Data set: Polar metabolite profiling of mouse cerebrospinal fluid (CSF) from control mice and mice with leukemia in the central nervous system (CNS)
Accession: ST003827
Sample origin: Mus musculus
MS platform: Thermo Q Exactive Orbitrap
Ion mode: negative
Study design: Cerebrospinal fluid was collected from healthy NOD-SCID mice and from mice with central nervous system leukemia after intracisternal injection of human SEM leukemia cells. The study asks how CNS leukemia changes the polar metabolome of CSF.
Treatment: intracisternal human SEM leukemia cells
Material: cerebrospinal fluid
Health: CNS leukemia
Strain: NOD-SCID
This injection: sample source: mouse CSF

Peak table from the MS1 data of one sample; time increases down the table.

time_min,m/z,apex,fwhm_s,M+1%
10.38,343.030,4.5e5,11,-
10.39,384.051,4.3e6,12,-
10.39,152.981,1.8e6,10,-
10.39,353.054,1.4e6,11,16
10.39,393.038,1.1e6,11,-
10.39,405.030,7.4e5,4,-
10.39,347.043,7.0e5,13,-
10.39,291.053,6.2e5,8,-
10.39,118.023,5.9e5,29,-
10.39,412.051,5.4e5,10,-
10.41,420.072,4.3e6,12,-
10.42,191.012,1.7e6,14,-
10.42,130.999,1.7e6,32,-
10.42,88.012,1.6e6,22,-
10.42,336.066,5.8e5,12,-
10.42,230.067,5.0e5,8,-
10.42,128.980,4.8e5,22,-
10.44,83.014,5.7e6,22,-
10.44,440.999,3.4e6,14,-
10.44,73.030,3.4e6,24,-
10.44,341.073,1.6e6,27,-
10.44,615.017,1.3e6,9,17
10.44,422.989,1.3e6,13,-
10.44,208.046,8.8e5,25,-
10.44,599.020,7.6e5,11,-
10.44,459.009,7.6e5,8,-
10.44,99.056,7.4e5,27,-
10.44,213.041,5.7e5,10,-
10.44,337.049,5.6e5,5,-
10.44,635.043,5.4e5,11,-
10.44,191.090,4.9e5,19,-
10.44,147.078,4.7e5,14,-
10.44,174.013,4.7e5,8,-
10.44,147.056,4.7e5,21,-
10.44,249.025,4.7e5,11,-
10.46,518.975,8.3e5,13,44
10.47,129.024,1.7e6,24,-
10.47,129.015,1.6e6,8,-
10.47,233.011,1.4e6,16,-
10.47,163.018,1.2e6,6,-
10.47,114.020,1.1e6,100,-
10.47,633.028,8.3e5,8,-
10.47,442.001,7.5e5,13,-
10.47,536.986,6.4e5,6,-
10.47,211.025,6.3e5,16,-
10.47,509.059,5.5e5,17,-
10.47,173.026,5.0e5,10,-
10.50,165.029,2.3e6,17,-
10.50,316.068,2.2e6,14,-
10.50,76.012,1.9e6,14,-
10.50,631.012,1.5e6,9,23
10.50,102.028,1.5e6,25,-
10.50,400.046,1.4e6,13,-
10.50,166.051,7.9e5,13,-
10.50,421.024,7.6e5,12,-
10.50,534.970,7.4e5,8,-
10.50,164.996,5.9e5,21,-
10.50,439.035,5.7e5,11,-
10.50,278.060,4.5e5,5,-
10.52,438.983,3.1e6,11,-
10.52,456.994,1.8e6,13,-
10.52,163.018,1.1e6,16,-
10.52,315.036,9.4e5,13,-
10.52,454.997,6.4e5,9,-
10.52,189.041,5.4e5,10,-
10.52,129.058,5.1e5,21,-
10.52,176.057,4.9e5,8,-
10.52,437.006,4.7e5,13,-
10.54,395.969,4.7e6,6,-
10.54,437.019,2.9e6,10,-
10.54,396.961,2.6e6,6,-
10.55,118.999,2.3e6,17,-
10.55,185.004,1.8e6,16,-
10.55,131.024,1.8e6,24,-
10.55,98.025,1.5e6,46,-
10.55,189.021,1.2e6,21,-
10.55,163.019,1.1e6,6,-
10.55,647.006,6.9e5,8,-
10.55,260.041,6.4e5,17,-
10.55,77.013,6.0e5,13,-
10.55,170.046,5.2e5,27,-
10.55,179.046,5.2e5,16,-
10.55,154.981,5.0e5,8,-
10.55,310.989,4.9e5,11,-
10.55,649.023,4.8e5,11,-
10.55,537.054,4.6e5,11,-
10.57,379.033,4.7e6,19,15
10.57,453.994,3.4e6,11,-
10.58,209.019,3.4e6,14,-
10.58,146.046,2.7e6,45,-
10.58,182.046,1.0e6,30,-
10.58,247.031,1.0e6,7,-
10.58,101.044,8.7e5,25,-
10.58,194.046,5.5e5,27,-
10.58,207.051,5.2e5,21,-
10.58,439.986,5.0e5,10,-
10.58,174.077,4.6e5,6,-
10.60,257.982,2.4e6,3,-
10.60,228.997,2.3e6,13,-
10.60,602.988,2.2e6,3,-
10.60,378.037,1.4e6,15,-
10.60,427.043,1.1e6,5,-
10.60,409.033,9.2e5,4,-
10.60,184.062,7.5e5,17,-
10.60,125.002,5.7e5,11,-
10.60,321.066,4.6e5,21,-
10.63,325.078,3.8e6,10,-
10.63,184.025,2.0e6,13,-
10.63,444.060,1.2e6,7,19
10.63,129.039,1.1e6,115,-
10.63,276.073,9.2e5,12,-
10.63,285.026,7.4e5,8,-
10.63,312.094,6.4e5,12,-
10.63,166.015,6.4e5,24,-
10.63,212.057,6.4e5,30,-
10.63,139.051,6.2e5,14,-
10.63,291.073,6.0e5,6,-
10.63,193.062,6.0e5,22,-
10.63,160.025,5.1e5,13,-
10.63,181.062,4.9e5,22,-
10.63,443.064,4.7e5,5,-
10.63,391.100,4.7e5,10,-
10.63,202.036,4.5e5,6,-
10.63,249.025,4.4e5,11,-
10.65,320.063,3.1e6,49,-
10.65,436.976,1.7e6,16,-
10.65,251.041,9.5e5,12,-
10.66,257.982,4.4e6,4,-
10.66,228.052,3.2e6,12,17
10.66,351.038,2.9e6,11,-
10.66,140.012,2.8e6,13,-
10.66,602.988,2.8e6,4,-
10.66,307.067,2.8e6,12,-
10.66,302.052,2.5e6,17,-
10.66,257.031,2.3e6,14,13
10.66,140.035,1.6e6,29,-
10.66,242.031,1.5e6,11,-
10.66,259.985,1.3e6,5,-
10.66,364.992,1.3e6,5,-
10.66,205.036,1.1e6,11,-
10.66,426.938,8.9e5,10,-
10.66,193.992,6.5e5,11,-
10.66,95.980,6.4e5,102,-
10.66,350.042,6.3e5,11,-
10.66,349.042,5.7e5,8,-
10.66,166.054,4.9e5,24,-
10.66,230.067,4.7e5,5,-
10.66,318.047,4.6e5,10,-
10.66,155.035,4.5e5,6,-
10.68,103.004,5.4e6,14,-
10.68,376.021,5.2e6,10,-
10.68,88.988,4.7e6,5,-
10.68,394.032,4.5e6,11,-
10.68,110.025,4.2e6,40,-
10.68,369.032,3.1e6,10,16
10.68,387.042,1.7e6,9,17
10.68,426.983,1.6e6,8,-
10.68,410.988,1.2e6,8,-
10.68,458.040,5.0e5,15,-
10.68,305.033,4.6e5,6,-
10.70,385.027,3.4e6,11,20
10.70,407.009,8.2e5,10,-
10.71,337.041,1.5e6,13,8
10.71,408.972,9.7e5,11,-
10.71,221.030,7.1e5,8,-
10.71,393.040,5.8e5,5,-
10.71,156.001,4.5e5,6,-
10.74,396.972,3.4e6,17,-
10.74,362.978,1.6e6,14,-
10.74,187.025,1.6e6,19,-
10.74,142.981,1.3e6,25,-
10.74,105.048,1.2e6,19,-
10.74,86.025,1.1e6,32,-
10.74,203.001,1.1e6,18,-
10.74,153.019,8.0e5,21,-
10.74,144.997,6.3e5,30,-
10.74,474.949,5.8e5,11,-
10.74,131.035,5.6e5,18,-
10.74,556.974,4.9e5,13,-
10.76,98.967,3.0e6,37,-
10.76,172.025,1.5e6,30,-
10.76,376.999,1.1e6,14,-
10.76,274.981,8.3e5,12,-
10.76,433.044,7.9e5,6,-
10.76,476.939,7.3e5,9,-
10.76,196.025,4.8e5,13,-
10.79,348.027,3.2e6,18,-
10.79,407.084,2.7e6,22,-
10.79,350.026,1.4e6,16,-
10.79,356.020,1.0e6,14,-
10.79,333.060,7.7e5,10,-
10.79,197.977,6.6e5,14,-
10.79,90.752,5.9e5,14,-
10.79,120.067,4.8e5,37,-
10.79,174.077,4.6e5,10,-
10.81,219.032,3.5e6,16,-
10.81,247.027,2.9e6,14,-
10.81,105.023,2.8e6,16,-
10.81,363.021,1.8e6,9,-
10.81,78.959,1.5e6,18,-
